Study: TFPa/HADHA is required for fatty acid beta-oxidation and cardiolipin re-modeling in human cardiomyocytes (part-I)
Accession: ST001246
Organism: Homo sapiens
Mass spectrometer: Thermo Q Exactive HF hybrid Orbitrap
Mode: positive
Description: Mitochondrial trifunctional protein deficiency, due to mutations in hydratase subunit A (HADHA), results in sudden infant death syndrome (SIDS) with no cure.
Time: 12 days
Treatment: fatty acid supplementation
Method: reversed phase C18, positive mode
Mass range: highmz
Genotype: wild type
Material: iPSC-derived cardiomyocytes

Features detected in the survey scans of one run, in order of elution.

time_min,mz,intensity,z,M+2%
9.61,1535.4831,2.0e5,1,-
9.61,1525.4998,1.2e5,-,-
9.61,1721.8490,9.0e4,1,-
9.61,1536.9932,8.2e4,-,-
9.61,1574.4376,4.9e4,-,-
9.61,1543.4645,4.9e4,-,-
9.61,1588.4438,4.6e4,2,-
9.61,1617.4369,4.5e4,2,-
9.61,1676.3976,4.3e4,-,-
9.61,1577.4499,3.5e4,-,-
9.61,1634.9138,5.1e4,-,-
9.61,1618.4397,4.9e4,2,-
9.61,1676.8881,3.7e4,-,-
9.62,1551.0142,2.0e5,1,-
9.62,1548.4933,7.7e4,-,-
9.62,1690.9149,4.7e4,-,-
9.62,1755.4517,4.4e4,-,-
9.62,1728.4312,4.0e4,1,-
9.62,1537.9977,6.4e4,-,-
9.63,1571.9930,1.4e5,1,-
9.63,1780.4625,5.6e4,1,72
9.63,1550.0083,2.4e5,-,-
9.63,1530.0351,2.3e5,1,6
9.63,1629.9530,6.6e4,-,-
9.63,1558.9705,4.7e4,2,-
9.63,1703.4133,3.7e4,1,-
9.63,1509.0557,8.7e4,-,-
9.63,1688.9124,7.1e4,1,-
9.63,1754.4450,4.0e4,-,-
9.63,1630.9559,1.1e5,1,38
9.63,1746.8645,4.7e4,-,-
9.63,1589.4673,4.1e4,-,-
9.63,1549.4887,3.9e4,-,-
9.64,1573.9993,6.9e4,-,-
9.67,1472.9619,3.8e4,-,-
9.82,1471.9564,3.7e4,-,-
9.83,1425.9798,8.0e4,-,-
9.83,1652.4040,4.2e4,-,-
9.84,1653.4076,5.3e4,-,-
9.85,1451.9955,2.3e5,-,-
9.85,1473.9730,1.2e5,1,-
9.85,1679.4222,1.2e5,-,-
9.85,1495.9575,1.0e5,1,-
9.85,1403.9984,8.9e4,1,-
9.85,1426.9836,6.6e4,-,-
9.85,1754.4506,5.4e4,1,-
9.85,1447.9573,4.0e4,-,-
9.86,1678.4189,1.0e5,-,-
9.86,1579.9323,7.5e4,-,-
9.86,1422.0308,6.4e4,-,-
9.87,1474.0583,3.5e5,1,-
9.87,1806.4809,2.7e5,1,84
9.87,1480.0216,2.6e5,-,-
9.87,1430.0132,2.5e5,1,37
9.87,1447.0403,2.3e5,1,38
9.87,1499.9881,2.2e5,-,-
9.87,1780.4655,2.1e5,1,85
9.87,1452.9993,2.0e5,-,-
9.87,1522.9761,1.6e5,-,-
9.87,1421.0246,7.5e4,-,-
9.87,1858.5117,6.5e4,1,83
9.87,1459.0394,6.2e4,1,-
9.87,1637.8878,3.6e4,1,93
9.87,1580.9365,6.0e4,-,-
9.88,1500.9937,1.9e5,-,-
9.88,1704.4338,1.8e5,1,-
9.88,1521.9737,1.8e5,-,-
9.88,1832.4962,1.7e5,1,85
9.88,1809.4912,1.1e5,-,-
9.88,1581.9365,5.4e4,-,-
9.88,1476.0686,4.5e4,-,-
9.90,1730.4495,2.2e5,1,-
9.91,1499.0710,3.5e5,1,40
9.91,1504.0248,3.3e5,1,51
9.91,1526.0048,1.8e5,1,-
9.91,1756.4651,1.6e5,1,-
9.91,1548.9936,1.3e5,-,-
9.91,1629.4055,1.2e5,1,-
9.91,1606.9531,6.0e4,1,53
9.92,1655.4218,2.0e5,1,24
9.92,1547.9900,1.5e5,-,-
9.92,1276.3557,1.1e5,1,-
9.92,1628.4024,1.1e5,-,-
9.92,1549.9996,7.8e4,-,-
9.92,1605.9486,6.1e4,-,-
9.94,1552.0221,6.2e4,-,-
9.94,1574.0072,4.3e4,-,-
9.95,1654.4183,1.6e5,-,-
9.95,1530.0403,9.9e4,1,45
9.95,1241.9891,4.1e4,1,39
9.95,1553.0271,5.0e4,1,-
9.95,1680.4342,2.6e5,1,64
9.95,1508.0589,1.2e5,-,-
9.95,1575.0114,3.6e4,1,-
9.97,1783.4840,1.6e5,-,-
9.97,1586.3900,4.3e4,1,70
9.98,1808.4962,1.3e5,1,-
9.98,1612.4056,6.6e4,-,-
9.98,1269.0085,5.3e4,1,13
9.98,1614.4125,4.0e4,-,-
9.99,1525.0870,1.2e5,1,36
9.99,1509.0636,1.0e5,1,-
9.99,1613.4096,7.0e4,-,-
9.99,1268.0049,5.5e4,-,-
9.99,1727.5111,5.2e4,1,78
9.99,1753.5276,4.9e4,-,-
9.99,1550.3110,3.9e4,-,-
9.99,1638.4235,3.5e4,1,-
10.01,1754.5293,6.8e4,1,12
10.02,1551.3145,3.7e4,-,-
10.02,1295.0248,3.7e4,1,18
10.03,1368.1604,9.7e4,1,53
10.03,1834.5126,8.9e4,-,-
10.04,1294.0209,3.8e4,-,-
10.05,1835.5162,1.2e5,-,-
10.08,1860.5289,7.4e4,1,92
10.08,1886.5419,3.9e4,1,100
10.13,1471.9582,4.4e4,-,-
10.13,1430.0055,3.8e4,-,-
10.13,1427.9953,6.9e4,-,-
10.13,1449.9751,4.7e4,1,-
10.14,1472.9615,3.5e4,-,-
10.15,1428.9993,6.0e4,-,-
10.18,1475.9889,6.4e4,-,-
10.19,1497.9715,5.0e4,1,-
10.19,1886.5421,4.0e4,-,-
10.19,1243.1161,6.3e4,-,-
10.19,1476.9936,5.6e4,-,-
10.19,1887.5461,5.1e4,1,-
10.19,1406.0130,9.1e4,1,37
10.19,1860.5257,5.2e4,1,-
10.20,1862.5416,2.1e5,1,77
10.20,1432.0276,1.4e5,1,38
10.20,1449.0546,1.4e5,1,40
10.20,1480.0244,1.2e5,1,64
10.20,1454.0099,1.2e5,1,-
10.20,1889.5607,9.2e4,1,29
10.20,1423.0404,7.7e4,1,40
10.20,1242.1128,6.8e4,-,-
10.20,1502.0041,6.5e4,1,-
10.20,1270.1346,6.3e4,-,-
10.20,1523.9868,5.3e4,1,-
10.21,1834.5037,4.0e4,1,-
10.22,1352.3723,1.4e5,-,-
10.22,1268.1281,1.4e5,1,-
10.22,1263.1724,4.4e4,1,42
10.23,1350.3727,9.0e4,-,-
10.23,1506.0384,4.9e4,1,62
10.23,1831.5706,3.9e4,1,85
10.24,1732.4634,2.4e5,1,-
10.24,1458.0424,1.7e5,1,38
10.24,1475.0697,1.4e5,1,-
10.24,1351.3733,1.2e5,-,-
10.24,1353.3720,1.1e5,1,39
10.24,1484.0567,8.4e4,1,42
10.24,1501.0838,8.3e4,-,-
10.24,1779.5420,7.7e4,1,83
10.24,1753.5251,6.2e4,1,-
10.25,1805.5560,7.3e4,-,-
10.26,1682.4475,3.6e5,1,-
10.26,1294.1431,1.5e5,1,48
10.26,1656.4311,1.4e5,1,-
10.26,1806.5584,8.6e4,1,26
10.26,1502.0900,6.1e4,1,11
10.26,1477.0783,5.7e4,1,-
10.26,1289.1884,5.1e4,1,52
10.28,1315.2038,1.5e5,1,50
10.28,1580.4053,6.5e4,1,60
10.28,1703.5108,3.9e4,1,-
10.28,1450.2795,1.5e5,1,57
10.30,1606.4162,2.8e5,1,65
10.30,1476.2951,2.1e5,1,54
10.30,1217.9876,4.9e4,1,41
10.30,1601.4617,4.3e4,1,60
10.30,1502.3104,1.0e5,1,-
10.30,1627.4776,8.0e4,1,73
10.30,1729.5261,4.5e4,1,-
10.32,1504.3169,6.5e4,-,-
10.33,1244.0027,8.7e4,1,32
10.33,1609.3735,4.4e4,1,24
10.33,1717.4648,3.9e4,1,26
10.33,1653.4912,2.3e5,1,69
10.33,1755.5417,7.9e4,1,-
10.33,1528.3258,5.1e4,1,69
10.33,1742.4227,4.7e4,-,-
10.33,1716.4862,4.4e4,1,66
10.33,1800.3724,3.6e4,1,-
10.34,1744.4141,6.7e4,-,-
10.34,1781.5563,6.2e4,1,-
10.34,1700.4367,6.2e4,1,72
10.34,1826.3897,5.0e4,1,-
10.34,1710.6814,5.3e4,-,-
10.35,1683.5249,6.0e4,-,-
10.35,1745.4120,4.3e4,-,-
10.35,1527.0988,4.2e4,-,-
10.36,1715.4923,1.3e5,-,-
10.36,1768.4248,1.3e5,1,-
10.36,1829.3962,7.2e4,1,-
10.36,1886.3474,5.4e4,1,-
10.36,1469.0179,4.3e4,-,-
10.36,1635.3883,3.8e4,1,-
10.37,1912.3692,5.8e4,-,-
10.37,1794.4482,1.8e5,1,104
10.37,1853.4147,9.4e4,1,-
10.37,1752.4627,9.0e4,1,89
10.37,1737.7053,8.8e4,-,-
10.37,1711.6865,8.6e4,-,-
10.37,1726.4496,7.4e4,1,95
10.37,1938.3854,6.3e4,-,-
10.37,1856.4137,6.2e4,1,35
10.37,1736.7612,5.9e4,1,-
10.37,1710.7419,5.2e4,1,-
10.37,1914.3651,5.2e4,-,-
10.37,1471.0359,4.7e4,1,-
10.37,1906.4337,4.1e4,-,-
10.37,1806.4998,4.1e4,-,-
10.37,1497.0521,3.9e4,-,-
10.37,1941.3869,3.7e4,-,-
10.37,1763.7901,3.9e4,-,-
10.38,1735.5688,9.9e4,-,-
10.38,1804.4897,5.0e4,-,-
10.38,1755.4657,3.5e4,-,-
10.38,1813.5272,3.2e5,-,-
10.38,1820.4655,1.1e5,1,-
10.38,1855.4105,9.2e4,-,-
10.38,1852.4061,7.9e4,-,-
10.38,1778.4796,7.5e4,1,90
10.38,1878.4277,5.8e4,1,-
10.38,1913.3707,5.3e4,-,-
10.38,1939.3852,5.3e4,1,-
10.38,1937.3858,3.7e4,-,-
10.38,1835.5888,3.7e4,-,-
10.38,1737.2144,3.6e4,-,-
10.38,1742.5156,3.5e4,-,-
10.39,1805.4931,6.0e4,-,-
10.40,1882.4307,5.2e4,1,52
10.40,1849.4943,6.4e4,1,28
10.41,1783.5695,2.9e5,1,92
10.41,1839.5437,3.2e5,-,-
10.41,1864.5577,1.4e5,1,-
10.41,1809.5847,6.9e4,1,-
10.41,1270.0183,6.1e4,1,51
10.41,1846.4854,5.7e4,1,-
10.41,1834.5860,4.4e4,-,-
10.41,1904.4389,4.1e4,1,-
10.41,1890.5786,6.8e4,1,-
10.41,1643.4554,5.2e4,1,-
10.43,1297.0385,5.0e4,-,-
10.43,1607.3774,4.8e4,1,37
10.43,1580.3558,4.1e4,1,67
10.43,1642.4517,4.1e4,-,-
10.44,1668.4665,4.2e4,-,-
10.45,1296.0353,5.8e4,-,-
10.45,1669.4724,3.7e4,1,-
10.45,1606.3711,4.2e4,-,-
10.45,1660.4052,3.7e4,1,64
10.51,1724.4981,3.9e4,1,76
10.51,1425.3927,1.1e5,1,94
10.51,1424.3914,7.4e4,-,-
10.53,1752.5208,3.5e4,-,-
10.54,1750.5139,5.0e4,1,-
10.54,1835.6048,7.8e4,1,88
10.54,1809.5894,7.4e4,1,77
10.54,1776.5305,4.7e4,1,73
10.57,1861.6189,5.6e4,1,87
10.57,1772.5331,4.2e4,1,74
10.57,1892.5897,2.3e5,1,89
10.57,1746.5178,3.7e4,1,65
10.59,1918.6061,4.8e4,1,102
10.65,1788.5270,2.1e5,1,-
10.65,1322.0545,4.6e4,1,44
10.65,1796.5359,7.8e4,1,89
10.65,1809.5892,6.9e4,1,-
10.65,1770.5227,6.5e4,1,-
10.65,1822.5502,5.1e4,1,103
10.66,1835.6034,6.4e4,1,92
10.67,1707.5439,1.0e5,1,-
10.67,1746.5147,9.1e4,-,-
10.67,1220.0023,7.9e4,1,35
10.67,1811.5984,7.0e4,-,-
10.67,1668.4703,5.3e4,1,-
10.68,1733.5566,2.9e5,1,-
10.68,1720.5065,1.7e5,1,73
10.68,1694.4896,1.4e5,1,91
10.68,1246.0174,7.8e4,1,50
10.69,1759.5706,3.7e5,1,-
10.69,1817.5563,3.5e5,-,-
10.69,1678.4487,7.7e4,1,78
10.69,1822.4790,6.6e4,1,-
10.69,1797.4767,4.3e4,-,-
10.69,1864.3559,4.1e4,1,66
10.70,1785.5859,2.0e5,1,-
10.70,1662.7376,3.6e4,1,-
10.70,1704.4663,9.8e4,1,-
10.70,1688.7580,4.9e4,1,-
10.70,1804.4050,4.5e4,1,106
10.70,1707.4690,4.0e4,-,-
10.71,1454.3099,8.2e4,1,54
10.71,1812.6057,6.7e4,-,-
10.71,1830.4197,5.0e4,-,-
10.71,1890.3795,3.7e4,1,-
10.71,1748.4520,1.4e5,1,53
10.71,1714.2338,5.3e4,-,-
10.71,1689.2265,5.0e4,-,-
10.72,1772.4537,1.7e5,1,-
10.72,1775.4599,1.4e5,1,-
10.72,1304.2121,4.5e4,-,-
10.73,1730.4824,1.3e5,1,-
10.73,1716.7885,3.8e4,-,-
10.73,1831.4232,6.1e4,1,87
10.74,1774.4594,2.0e5,-,-
10.74,1268.2055,9.6e4,1,-
10.74,1276.1909,8.5e4,1,44
10.74,1975.7902,6.0e4,1,-
10.74,1301.1828,5.5e4,-,-
10.74,1741.8082,4.7e4,-,-
10.74,1719.5225,1.9e5,-,-
10.74,1798.4760,1.8e5,1,-
10.74,1824.4972,1.4e5,-,-
10.74,1756.4937,9.9e4,-,-
10.74,1535.3632,8.0e4,1,-
10.74,1777.4834,4.4e4,-,-
10.74,1941.4175,4.3e4,-,-
10.74,1915.4046,3.8e4,-,-
10.74,1922.7544,3.7e4,-,-
10.74,1532.3562,2.9e5,-,-
10.74,1949.7788,8.1e4,1,38
10.74,1857.4443,8.1e4,1,77
10.74,1365.4179,4.8e4,1,59
10.74,1733.4963,4.0e4,-,-
10.74,1251.1798,3.9e4,-,-
10.75,1267.2011,1.1e5,-,-
10.75,1302.2036,8.1e4,1,-
10.75,1533.3590,3.7e5,1,-
10.75,1745.5385,2.0e5,1,-
10.75,1757.4953,1.3e5,1,27
10.75,1948.7743,6.4e4,-,-
10.75,1923.7585,5.4e4,-,-
10.75,1741.2451,5.4e4,-,-
10.75,1916.4027,5.3e4,1,74
10.75,1856.4367,4.8e4,-,-
10.76,1298.1725,3.4e5,1,48
10.76,1825.5013,2.1e5,1,66
10.76,1499.4108,1.8e5,1,-
10.76,1558.3704,1.3e5,1,75
10.76,1498.4111,1.2e5,-,-
10.76,1882.4539,7.0e4,1,-
10.76,1272.1562,6.9e4,1,43
10.77,1813.6161,1.6e5,-,-
10.77,1782.5086,9.4e4,1,83
10.77,1850.5104,8.8e4,1,-
10.77,1808.5240,7.2e4,1,81
10.77,1942.4184,6.4e4,1,69
10.77,1345.2494,5.9e4,1,65
10.77,1834.5350,4.7e4,1,-
10.77,1877.5360,3.9e4,1,-
10.77,1908.4716,3.9e4,1,-
10.77,1936.4918,3.9e4,-,-
10.78,1350.2052,4.3e4,1,50
10.79,1814.6188,1.9e5,-,-
10.80,1748.5315,2.1e5,1,83
10.80,1774.5482,1.9e5,1,73
10.80,1722.5144,1.7e5,1,74
10.80,1815.6222,1.2e5,-,-
10.80,1800.5685,1.0e5,1,79
10.80,1696.4996,7.7e4,1,-
10.80,1272.0351,6.0e4,1,-
10.80,1894.6085,4.1e4,1,-
10.80,1300.0580,3.9e4,1,-
10.80,1584.3873,3.5e4,1,80
10.82,1298.0504,6.9e4,1,-
10.82,1611.4068,3.5e4,1,-
10.85,1672.5002,4.2e4,1,74
10.86,1324.0679,3.9e4,-,-
10.86,1325.0713,3.9e4,-,-
10.86,1844.5892,2.9e5,1,83
10.87,1871.6101,2.1e5,1,32
10.87,1759.5753,1.3e5,-,-
10.87,1698.5144,6.9e4,1,75
10.87,1839.6340,4.6e4,1,71
10.87,1848.6036,4.4e4,-,-
10.88,1761.5829,9.9e4,-,-
10.89,1785.5907,2.3e5,1,78
10.89,1870.6064,1.6e5,-,-
10.89,1760.5790,1.5e5,-,-
10.89,1733.5577,4.2e4,1,-
10.90,1752.5560,1.5e5,1,23
10.90,1725.5360,1.5e5,-,-
10.90,1726.5776,1.2e5,1,-
10.90,1265.0666,5.1e4,1,36
10.90,1665.5340,5.0e4,1,69
10.91,1631.4937,4.4e4,1,-
10.91,1750.5491,1.9e5,1,-
10.91,1691.5487,1.6e5,1,69
10.91,1811.6072,1.2e5,1,-
10.91,1717.5645,9.4e4,1,71
10.91,1658.5134,7.1e4,-,-
10.91,1708.5411,5.7e4,-,-
10.91,1838.6287,3.7e4,-,-
10.92,1630.4895,3.9e4,-,-
